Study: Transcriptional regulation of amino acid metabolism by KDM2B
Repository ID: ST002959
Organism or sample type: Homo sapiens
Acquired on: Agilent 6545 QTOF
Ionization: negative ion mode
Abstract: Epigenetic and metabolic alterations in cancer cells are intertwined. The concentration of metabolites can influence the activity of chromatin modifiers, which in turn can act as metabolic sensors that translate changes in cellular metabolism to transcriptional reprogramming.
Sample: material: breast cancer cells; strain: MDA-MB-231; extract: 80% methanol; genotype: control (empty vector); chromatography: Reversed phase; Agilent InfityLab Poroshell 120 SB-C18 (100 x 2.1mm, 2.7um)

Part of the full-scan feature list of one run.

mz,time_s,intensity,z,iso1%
467.0148,822,1.6e5,-,-
256.9856,822,4.3e4,-,-
239.0336,822,3.8e4,-,-
637.0315,822,3.7e4,-,-
298.9948,822,3.6e4,-,-
516.0185,822,3.5e4,-,-
394.9949,822,8.6e4,-,-
360.9911,822,7.6e4,-,-
381.0172,822,7.5e4,1,24
287.0121,822,5.3e4,-,-
547.0208,823,1.5e5,-,-
294.0645,823,6.9e4,-,-
339.0071,823,6.7e4,-,-
267.0105,823,4.8e4,-,-
348.0599,823,4.5e4,-,-
565.0506,823,1.2e5,1,23
237.1496,823,6.3e4,-,-
397.0110,824,8.2e4,-,-
322.9933,825,9.8e4,-,-
579.0290,825,1.4e5,-,-
503.0156,825,1.1e5,-,-
427.0206,825,7.3e4,-,-
238.0368,825,4.7e4,-,-
299.0150,825,4.4e4,-,-
243.1599,825,3.7e4,-,-
490.9949,826,1.3e5,-,-
499.0211,826,1.2e5,-,-
543.0470,826,1.1e5,-,-
488.9990,826,9.4e4,-,-
461.0048,826,9.2e4,-,-
557.0247,826,9.1e4,-,-
545.0266,826,8.1e4,-,-
575.0546,826,6.3e4,-,-
307.1587,826,4.0e4,-,-
537.0181,826,2.2e5,1,18
452.9988,826,1.3e5,-,-
337.0093,826,7.6e4,-,-
161.0445,826,5.1e4,-,-
474.0086,826,3.6e4,-,-
380.9978,827,9.5e4,-,-
361.0101,827,7.8e4,-,-
523.0012,828,1.6e5,-,-
533.0417,828,1.5e5,-,-
267.1601,828,5.1e4,-,-
396.9921,829,8.7e4,-,-
329.2339,829,3.9e4,-,-
313.1487,831,2.7e5,1,15
316.9848,831,9.5e4,-,-
283.1917,831,8.8e4,-,-
301.1211,831,3.7e4,-,-
527.0146,831,9.9e4,-,-
392.9980,831,9.5e4,-,-
613.0109,831,6.0e4,-,-
295.0605,831,5.1e4,-,-
635.0149,831,4.0e4,-,-
323.0140,832,1.2e5,-,-
545.0420,832,8.5e4,-,-
427.0018,832,7.7e4,-,-
315.0071,832,3.7e4,-,-
327.1642,833,1.8e5,1,21
493.0113,833,1.0e5,-,-
394.9951,833,7.5e4,-,-
575.0545,833,7.1e4,-,-
187.0426,833,5.4e4,-,-
631.0434,833,4.8e4,-,-
313.0107,833,3.7e4,-,-
299.0155,833,3.6e4,-,-
173.0270,834,1.4e5,-,-
360.9910,834,1.1e5,-,-
518.1791,834,8.6e4,-,-
593.0450,834,8.4e4,-,-
337.0094,834,7.6e4,-,-
599.0359,834,6.9e4,-,-
447.0273,835,9.6e4,-,-
559.0222,835,8.7e4,-,-
539.0350,835,7.3e4,-,-
659.0346,835,5.3e4,-,-
160.9755,835,5.0e4,-,-
548.0252,835,4.1e4,-,-
506.0150,835,4.1e4,-,-
695.0155,835,3.9e4,-,-
395.0134,835,7.3e4,-,-
314.9883,835,4.2e4,-,-
301.2024,836,4.9e4,-,-
447.0078,836,1.0e5,-,-
599.0159,837,6.2e4,-,-
164.8350,837,4.8e4,-,-
322.9933,837,1.4e5,-,-
187.1331,837,8.2e4,-,-
647.0570,837,4.5e4,-,-
286.9964,838,4.1e4,-,-
331.0460,839,9.1e4,-,-
336.1461,839,5.9e4,-,-
279.0535,839,1.2e5,-,-
162.0188,839,1.2e5,-,-
513.0183,839,9.6e4,-,-
287.2234,840,1.4e5,1,18
397.0111,840,8.4e4,-,-
389.0052,840,7.7e4,-,-
257.1761,840,7.4e4,-,-
591.0284,840,6.7e4,-,-
363.0068,840,5.3e4,-,-
571.0410,841,7.0e4,-,-
723.0494,841,3.6e4,-,-
103.0231,841,8.0e4,-,-
365.0239,841,4.5e4,-,-
299.1870,842,8.8e4,1,22
575.0159,842,7.6e4,-,-
641.0453,842,4.4e4,-,-
691.0426,842,4.3e4,-,-
102.9553,843,9.9e4,-,-
479.0332,843,9.5e4,-,-
443.0139,843,8.3e4,-,-
407.0140,843,7.5e4,-,-
551.0326,843,1.8e5,-,-
332.0421,843,1.1e5,-,-
549.0175,843,1.1e5,-,-
419.0140,843,1.1e5,-,-
541.0303,843,8.5e4,-,-
374.9898,843,8.0e4,-,-
575.0535,843,7.3e4,-,-
599.0355,843,5.9e4,-,-
269.1761,843,5.7e4,-,-
609.0195,843,5.5e4,-,-
287.0396,843,5.0e4,-,-
653.0460,843,4.1e4,-,-
380.9980,844,7.6e4,-,-
396.9921,844,6.3e4,-,-
649.0332,844,3.9e4,-,-
521.0051,844,1.0e5,-,-
495.0079,844,9.4e4,-,-
567.0273,844,8.0e4,-,-
647.0144,844,6.9e4,-,-
647.0565,845,5.2e4,-,-
553.0127,846,9.6e4,-,-
375.0068,846,7.4e4,-,-
397.0111,847,7.3e4,-,-
703.0432,847,4.0e4,-,-
569.0242,847,2.0e5,1,21
517.0119,847,1.3e5,-,-
531.0280,847,1.3e5,-,-
355.0002,847,1.1e5,-,-
615.0489,847,1.0e5,-,-
513.0363,847,9.6e4,-,-
430.9950,847,8.9e4,-,-
416.9982,847,8.4e4,-,-
427.0019,847,7.4e4,-,-
577.0132,847,7.4e4,-,-
585.0188,847,7.3e4,-,-
609.0376,847,6.0e4,-,-
709.0325,847,5.1e4,-,-
267.1156,847,3.9e4,-,-
641.0442,847,3.6e4,-,-
552.0368,847,3.5e4,-,-
583.0415,848,1.6e5,1,24
565.0500,848,1.4e5,-,-
485.0055,848,1.4e5,-,-
597.0181,848,1.2e5,-,-
611.0348,848,1.1e5,-,-
525.0178,848,9.4e4,-,-
356.9801,848,6.5e4,-,-
163.0388,848,6.5e4,-,-
645.0183,848,5.8e4,-,-
621.0392,848,5.6e4,1,25
607.0232,848,5.3e4,-,-
309.1723,848,3.8e4,-,-
545.0058,849,8.9e4,-,-
265.1420,849,8.8e4,-,-
394.9951,849,7.6e4,-,-
613.0327,849,6.5e4,-,-
639.0296,849,5.2e4,-,-
228.9899,849,4.9e4,-,-
689.0258,849,4.2e4,-,-
244.9850,849,7.4e4,-,-
297.1167,850,2.0e5,1,21
457.0108,850,9.4e4,-,-
346.1773,850,9.1e4,1,32
388.9853,850,7.6e4,-,-
540.9929,850,7.1e4,-,-
365.0044,850,5.4e4,-,-
673.0521,850,3.8e4,-,-
470.1244,851,5.1e4,-,-
286.9969,851,4.6e4,-,-
641.0258,851,4.0e4,-,-
424.1190,851,2.1e5,1,32
513.0184,851,8.9e4,-,-
356.9985,851,6.2e4,-,-
257.0054,851,3.6e4,-,-
451.0027,852,9.2e4,-,-
263.1650,852,7.4e4,-,-
360.9912,852,6.1e4,-,-
285.2072,852,7.2e4,-,-
361.0103,854,6.0e4,-,-
300.9917,854,5.5e4,-,-
339.1634,855,1.4e5,1,20
162.9815,855,7.3e4,-,-
301.1662,855,4.4e4,-,-
431.0139,856,8.3e4,-,-
539.0156,856,6.6e4,-,-
459.2031,856,4.9e4,-,-
